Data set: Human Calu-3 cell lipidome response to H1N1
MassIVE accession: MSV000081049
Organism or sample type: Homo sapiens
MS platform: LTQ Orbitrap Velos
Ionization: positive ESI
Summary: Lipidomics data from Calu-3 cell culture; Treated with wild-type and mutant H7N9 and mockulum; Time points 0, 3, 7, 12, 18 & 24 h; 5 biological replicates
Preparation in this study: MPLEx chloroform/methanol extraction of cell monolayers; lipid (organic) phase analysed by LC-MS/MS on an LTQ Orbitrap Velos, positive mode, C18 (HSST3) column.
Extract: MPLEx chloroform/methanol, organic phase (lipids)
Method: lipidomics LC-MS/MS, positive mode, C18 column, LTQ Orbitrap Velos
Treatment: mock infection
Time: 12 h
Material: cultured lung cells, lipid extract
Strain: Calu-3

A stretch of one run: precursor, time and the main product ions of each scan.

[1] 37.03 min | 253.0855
59.060 23
123.143 5
169.055 5
175.127 5
192.999 42
194.957 91
197.126 6
207.160 11
210.982 67
217.196 7
233.239 5
235.137 100
236.128 5

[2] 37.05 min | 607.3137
184.074 3
225.149 4
226.148 4
227.217 2
270.184 3
279.234 2
281.164 2
336.201 2
337.240 6
338.157 3
339.279 3
399.157 11
400.260 22
401.173 21
551.343 3
571.447 2
589.523 6
607.318 100

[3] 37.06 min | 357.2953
115.037 47
209.911 6
227.922 70
237.917 14
265.937 5
267.964 22
276.811 16
286.805 9
287.001 6
316.853 100
317.858 5
326.848 20

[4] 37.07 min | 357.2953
113.074 6
115.083 36
133.023 15
227.132 15
245.079 100
339.214 20
340.242 7

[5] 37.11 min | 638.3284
337.020 5
377.088 7
393.079 9
394.086 8
470.117 4
525.171 12
526.174 32
581.232 13
582.237 100
621.300 51

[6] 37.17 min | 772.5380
184.020 100
483.557 4
554.231 16
656.755 6
687.228 5
713.563 25
714.401 8
751.909 6
754.585 38
755.637 6
763.655 6
772.534 32

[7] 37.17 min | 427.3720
101.058 49
111.042 100
129.053 72
147.063 6
269.207 5
315.152 4

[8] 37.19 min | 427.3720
128.992 10
269.178 100
287.195 22
409.355 9

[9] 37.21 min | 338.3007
92.968 23
95.084 100
97.100 48
100.075 29
109.074 29
109.100 35
111.116 44
114.090 43
123.116 38
125.094 32
128.951 38
135.114 59
149.130 44
156.990 24
229.920 62
288.830 23
303.300 78
321.311 62

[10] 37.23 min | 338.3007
289.336 8
303.234 5
320.301 18
321.272 100

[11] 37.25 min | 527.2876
105.035 16
109.030 11
123.046 41
143.050 22
145.066 21
157.102 8
161.061 67
175.076 25
175.112 32
207.021 6
259.088 37
289.098 100
321.124 36
339.150 16
357.161 8
395.211 67
495.261 7
527.287 19

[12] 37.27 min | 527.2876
259.144 6
289.088 100
321.127 96
357.166 6
395.189 35
413.249 12
439.283 9
495.270 22
509.305 7
510.430 4
518.559 6

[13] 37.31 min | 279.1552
149.029 8
167.097 13
205.054 100
219.062 6
233.179 9
237.148 6
243.145 8
251.158 9
261.267 34

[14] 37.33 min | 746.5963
183.962 100
547.387 9
561.700 5
605.617 21
631.546 4
648.694 4
649.637 6
661.262 4
687.527 7
702.052 5
703.561 5
728.354 14
729.529 21
746.588 22

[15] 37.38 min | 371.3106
110.984 7
128.983 18
147.038 17
194.996 7
241.169 27
259.093 100
279.264 5
328.950 30
353.179 16
355.039 24

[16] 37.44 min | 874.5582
286.978 18
485.191 11
506.296 18
575.373 11
590.364 20
689.755 100
769.618 10
787.686 56
788.634 25
789.613 37
811.339 11
815.430 34
828.437 11
838.636 22
856.729 63
857.605 13
864.962 17
866.412 10

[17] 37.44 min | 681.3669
184.070 23
262.249 16
263.253 7
621.300 100
649.107 4

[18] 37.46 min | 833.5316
184.070 100
185.073 12
190.167 7
219.171 33
315.104 6
335.760 7
370.386 8
514.217 7
527.726 6
674.194 8
740.025 7
742.713 6
746.466 50

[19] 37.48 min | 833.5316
219.274 23
268.047 13
355.032 27
356.086 32
552.386 21
592.349 30
598.248 11
648.252 21
704.403 61
746.548 100
760.794 12
770.483 11
773.671 13
774.728 22
789.162 13
790.652 22
797.765 16
815.586 38

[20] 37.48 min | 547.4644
93.069 35
95.084 100
97.100 43
107.084 23
109.100 65
111.079 7
111.116 16
121.099 74
123.115 27
123.836 6
125.093 6
133.084 10
135.115 54
137.131 8
149.130 18
210.183 8
263.186 6
368.970 6

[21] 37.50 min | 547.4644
121.092 8
135.103 9
209.257 9
384.273 8
435.409 8
451.095 12
473.532 10
487.315 32
488.408 9
489.391 15
503.386 10
504.941 8
511.548 9
529.525 55
530.396 100
531.447 17
538.422 10
539.165 18

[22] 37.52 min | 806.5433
183.972 29
339.411 4
603.572 10
621.556 100
665.499 5
719.472 22
721.805 4
747.560 21
748.415 5
788.573 32

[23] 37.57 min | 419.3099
127.040 69
149.050 7
166.963 7
261.046 5
275.047 100
279.087 12
289.155 8
293.097 96
359.283 5
401.346 12
402.257 8
410.840 4

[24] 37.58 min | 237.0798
116.966 77
134.977 10
195.033 100
237.080 7

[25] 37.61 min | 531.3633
269.249 11
319.248 10
341.218 19
345.190 14
385.423 14
432.196 10
439.485 13
445.398 11
460.057 14
471.269 39
472.158 13
473.178 29
488.366 17
496.525 25
499.352 10
512.524 19
513.496 100
516.878 10

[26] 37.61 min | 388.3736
91.053 71
102.104 8
109.032 10
119.084 13
127.885 8
131.086 8
133.084 17
178.936 8
296.326 100
297.333 12
305.137 8
323.329 8
357.809 9
358.315 8
375.349 10
381.174 8

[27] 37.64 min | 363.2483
95.084 13
104.991 9
109.100 16
123.115 13
144.173 6
149.021 100
250.066 8
251.045 8
251.069 11
263.195 7
306.129 17
307.130 43
359.864 7
363.249 36

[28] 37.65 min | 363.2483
99.034 21
149.050 20
163.175 4
177.077 5
195.149 6
246.996 100
261.218 5
265.186 16
303.088 12
305.183 5
306.888 12
319.231 6
345.169 35
346.199 10

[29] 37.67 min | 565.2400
159.078 12
175.013 5
193.038 8
213.160 8
215.139 38
223.048 78
241.059 9
243.170 9
271.201 45
279.110 71
297.120 10
335.172 22
377.086 13
397.054 11
453.116 63
509.177 100
565.238 43

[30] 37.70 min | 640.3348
283.350 4
311.377 5
434.206 9
584.287 18
623.316 100
